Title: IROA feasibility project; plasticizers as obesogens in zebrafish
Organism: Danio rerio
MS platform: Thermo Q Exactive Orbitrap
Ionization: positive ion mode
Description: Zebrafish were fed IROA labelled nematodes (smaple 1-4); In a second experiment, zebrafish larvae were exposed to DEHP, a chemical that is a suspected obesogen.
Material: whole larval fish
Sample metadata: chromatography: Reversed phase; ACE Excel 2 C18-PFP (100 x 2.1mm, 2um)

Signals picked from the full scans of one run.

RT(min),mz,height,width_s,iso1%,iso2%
13.55,81.521,3.8e5,1,-,-
13.56,225.147,3.1e5,3,18,-
13.58,308.279,6.6e5,3,18,2
13.58,291.252,5.6e5,3,16,2
13.58,313.233,5.2e5,3,18,2
13.58,337.103,3.8e5,3,20,2
13.58,81.521,3.5e5,1,-,-
13.59,81.521,3.4e5,3,-,-
13.62,399.249,5.7e6,3,22,3
13.62,421.230,2.2e6,3,19,3
13.64,302.304,2.4e6,4,20,2
13.64,81.521,3.2e5,5,-,-
13.66,269.209,4.2e5,3,15,-
13.80,279.101,7.0e5,2,18,2
13.80,347.125,3.7e5,2,22,3
13.84,204.138,5.5e5,3,15,-
13.87,214.253,4.6e5,3,14,-
13.90,411.093,1.1e6,3,33,21
13.90,371.100,7.5e5,3,33,20
13.90,389.110,5.0e5,3,36,22
13.92,209.154,4.8e5,3,13,-
14.14,249.184,4.4e5,2,15,-
14.20,294.206,5.5e6,3,20,2
14.20,221.117,3.5e6,2,14,1
14.20,277.180,1.2e6,2,19,2
14.20,299.160,1.0e6,3,19,2
14.20,322.238,6.7e5,3,21,2
14.20,203.107,6.1e5,2,14,-
14.21,308.222,3.8e5,3,19,3
14.21,235.169,2.1e6,3,17,1
14.30,219.174,7.5e5,3,17,1
14.53,277.179,6.5e5,3,21,2
14.55,365.135,3.7e5,7,22,3
14.60,163.075,6.3e5,7,11,-
14.72,313.144,8.7e5,2,20,3
14.72,279.158,4.5e6,3,16,2
14.72,149.023,2.3e6,3,9,1
14.72,205.085,1.4e6,3,12,1
14.72,301.141,1.1e6,3,17,2
14.78,438.379,3.8e5,7,27,5
14.82,445.120,7.9e5,3,43,29
14.82,463.129,7.1e5,3,37,26
14.82,485.110,4.5e5,3,40,28
14.82,480.157,3.7e5,3,43,29
14.82,223.063,3.1e5,3,-,-
14.86,394.352,5.5e5,7,24,4
14.95,350.327,5.0e5,7,21,3
15.26,407.278,3.6e5,3,26,5
15.46,330.335,7.1e5,6,22,3
15.68,554.174,9.4e5,3,49,34
15.68,371.100,7.8e5,3,33,20
15.71,759.576,3.4e5,2,-,-
15.73,436.231,9.1e5,115,-,-
15.76,242.284,1.0e8,7,18,1
15.76,759.568,4.1e5,144,-,-
15.79,85.076,3.1e5,1,-,-
15.81,759.576,3.8e5,3,-,-
15.82,434.230,1.7e7,116,-,-
16.04,315.251,9.0e5,4,19,3
16.08,331.283,5.2e5,4,-,-
16.22,435.231,5.0e6,116,-,-
16.63,413.264,1.5e6,6,26,-
16.64,391.284,6.6e6,6,26,4
16.64,149.023,1.2e6,6,9,-
16.70,628.194,7.1e5,3,55,45
16.84,369.350,4.5e6,27,28,4
16.84,758.565,1.8e6,20,45,12
16.84,784.581,1.3e6,20,46,13
16.85,140.068,1.1e6,21,-,-
16.88,144.982,4.8e5,39,5,1
16.92,143.081,3.5e5,145,-,-
16.94,247.166,1.1e6,101,-,-
16.98,101.071,4.8e6,71,0,-
16.98,338.342,6.3e5,5,24,-
17.02,85.076,4.7e6,1,-,-
17.02,110.071,1.3e6,1,6,-
17.02,111.092,6.5e5,1,-,-
17.02,87.055,6.1e5,1,-,-
17.02,126.102,5.2e5,1,-,-
17.02,100.039,4.8e5,8,-,-
17.02,113.071,1.8e7,2,5,-
17.02,140.081,5.3e6,3,6,-
17.02,192.100,6.1e5,3,-,-
17.02,74.060,3.8e5,28,-,-
17.03,123.055,5.6e5,3,7,-
17.03,124.063,9.1e5,3,-,-
17.03,79.042,4.9e5,4,7,-
17.03,72.044,3.7e5,4,-,-
17.03,99.055,1.2e7,4,5,-
17.03,83.060,9.2e6,5,5,-
17.03,124.087,6.0e6,3,6,-
17.03,95.060,2.1e6,5,-,-
17.03,121.063,1.6e6,7,6,-
17.03,96.068,1.3e6,4,6,-
17.03,122.071,1.2e6,9,-,-
17.03,148.087,7.2e5,6,-,-
17.03,97.076,5.6e5,4,-,-
17.03,136.087,5.5e5,4,9,-
17.03,109.076,4.9e5,6,9,-
17.03,160.074,3.4e5,3,-,-
